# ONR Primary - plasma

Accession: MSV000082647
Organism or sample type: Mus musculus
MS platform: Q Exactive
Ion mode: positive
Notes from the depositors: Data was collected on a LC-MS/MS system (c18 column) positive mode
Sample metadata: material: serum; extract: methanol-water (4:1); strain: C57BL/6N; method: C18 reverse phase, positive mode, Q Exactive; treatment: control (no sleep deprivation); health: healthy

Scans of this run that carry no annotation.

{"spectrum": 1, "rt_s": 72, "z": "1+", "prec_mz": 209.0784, "mzs": [84.960,125.986,143.997,209.079,102.970,149.060,167.012,148.112,56.965,126.990,145.000], "intensities": [100,26,26,16,12,9,7,2,2,2,2]}

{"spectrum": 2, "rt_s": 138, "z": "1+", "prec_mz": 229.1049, "mzs": [229.105,116.107,211.126,84.960,58.066,200.919,187.027,157.084,102.091,205.928,202.837,101.990,183.793,79.890], "intensities": [100,11,9,8,7,7,6,5,5,5,5,5,4,4]}

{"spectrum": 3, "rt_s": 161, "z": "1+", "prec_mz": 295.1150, "mzs": [231.054,295.116,213.044,249.064,254.070,232.057,195.033,236.060,245.070,276.161], "intensities": [100,64,35,27,20,6,4,4,3,3]}

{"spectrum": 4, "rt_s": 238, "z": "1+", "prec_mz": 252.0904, "mzs": [247.085,229.075,203.095,189.007,252.090,56.965,185.085,170.996,207.018,221.106,211.065,187.027,212.023,201.080,115.007,226.111,193.120,81.070], "intensities": [100,99,52,44,25,22,19,16,11,11,11,11,10,7,7,7,7,7]}

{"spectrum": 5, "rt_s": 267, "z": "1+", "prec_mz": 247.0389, "mzs": [201.007,56.965,182.997,219.018,157.017,224.024,139.007,182.956,124.087,201.044,206.013,200.967,183.033,84.960,242.035,164.986,161.012,81.070], "intensities": [100,49,29,28,23,22,22,13,11,9,7,6,6,3,3,3,3,3]}

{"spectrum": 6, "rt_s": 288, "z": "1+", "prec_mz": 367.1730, "mzs": [367.171,349.285,239.089,325.169,279.155,285.124,293.171,209.079,223.095,69.045,123.041,159.026,65.964,84.959,121.100,51.981], "intensities": [100,3,3,3,3,2,2,2,2,2,2,2,2,2,1,1]}

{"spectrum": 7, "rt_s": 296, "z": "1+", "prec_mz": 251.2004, "mzs": [251.203,95.086,233.190,137.096,109.101,155.107,81.070,121.101,133.101,215.180,191.143,119.086,175.148,67.055,135.117,93.070,97.065,173.132], "intensities": [100,56,47,42,39,38,36,27,26,25,24,23,22,22,22,21,21,17]}

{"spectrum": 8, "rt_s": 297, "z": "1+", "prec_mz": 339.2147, "mzs": [339.213,307.181,81.070,109.101,119.086,95.085,109.065,123.117,185.879,303.229,107.086,311.153,320.190,95.049,97.102,179.104,135.082,63.080], "intensities": [100,19,17,14,12,11,11,11,10,9,9,9,9,8,8,8,8,7]}

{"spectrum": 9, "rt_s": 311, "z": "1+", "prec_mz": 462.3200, "mzs": [462.321,316.263,271.205,317.266,253.195,288.269,289.216], "intensities": [100,92,12,9,8,7,2]}

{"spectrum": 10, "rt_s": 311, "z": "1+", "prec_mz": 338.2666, "mzs": [338.269,81.070,95.086,232.931,319.227,121.102,195.063,320.226,93.070,97.065,83.086,57.071,295.675,170.094,91.054,84.960,197.983,179.104], "intensities": [100,4,3,3,3,3,2,2,2,2,2,2,2,2,2,2,2,2]}

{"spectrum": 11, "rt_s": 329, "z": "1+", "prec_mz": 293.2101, "mzs": [293.209,95.086,125.060,275.200,81.070,97.065,251.201,93.070,109.101,121.101,67.055,107.086,95.049,113.060,137.096,69.070,119.086,83.086], "intensities": [100,30,23,23,22,17,15,15,14,14,13,12,11,10,9,9,9,9]}

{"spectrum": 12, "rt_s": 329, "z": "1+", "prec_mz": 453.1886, "mzs": [453.189,289.218,104.107,129.054,319.116,145.102,95.085,125.849,129.136,109.064,99.994], "intensities": [100,5,4,4,4,3,2,2,2,2,2]}

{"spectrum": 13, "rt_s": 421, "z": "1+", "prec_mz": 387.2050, "mzs": [285.173,303.184,308.189,346.141,267.162,341.200,387.208,326.202,348.288,286.177,95.086,131.001,345.227,349.291,81.070,149.012,345.148,365.227], "intensities": [100,48,23,21,17,14,12,9,7,7,5,5,4,4,4,4,4,4]}

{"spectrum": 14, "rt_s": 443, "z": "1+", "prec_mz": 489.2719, "mzs": [205.038,387.242,187.028,131.001,149.012,443.267,223.049,313.204,112.991,228.055,246.065,172.028,331.215,295.192,56.965,336.221,98.975,167.023], "intensities": [100,57,57,54,48,42,35,33,31,17,15,13,11,11,8,7,7,7]}

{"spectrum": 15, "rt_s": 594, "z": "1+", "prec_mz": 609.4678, "mzs": [609.470,95.086,313.275,57.070,81.070,71.086,402.222,93.070,402.319,121.101,221.247,206.993,97.101,96.958,60.904], "intensities": [100,4,3,2,2,2,2,2,2,2,2,2,1,1,1]}

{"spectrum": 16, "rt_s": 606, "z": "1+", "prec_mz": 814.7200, "mzs": [428.365,165.091,164.083,429.368,203.106,95.085,205.122,428.420,217.122,109.101,81.070,67.055,414.758,147.117,756.235,166.094,129.054,57.070], "intensities": [100,54,23,15,14,5,5,5,5,3,3,3,3,3,2,2,2,2]}

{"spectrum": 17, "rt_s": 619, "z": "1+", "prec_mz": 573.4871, "mzs": [573.486,95.086,522.878,81.070,482.951,399.439,219.173,72.967], "intensities": [100,13,8,7,7,6,6,5]}

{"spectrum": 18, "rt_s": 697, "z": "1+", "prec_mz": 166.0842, "mzs": [125.972,84.946,102.956,116.972,124.087,139.988,166.084,125.082,148.962,57.935,125.091,98.962,115.964,120.081,83.061,157.962], "intensities": [100,63,60,47,33,16,13,9,7,6,3,3,2,2,2,2]}

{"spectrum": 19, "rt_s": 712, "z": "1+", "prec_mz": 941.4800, "mzs": [359.167,341.305,360.171,495.160,226.940,835.975,81.070,357.149,431.862,95.085,122.076,134.943,397.739,206.892,79.054,93.070,83.104], "intensities": [100,21,20,7,7,5,5,5,4,4,4,4,4,3,3,3,3]}
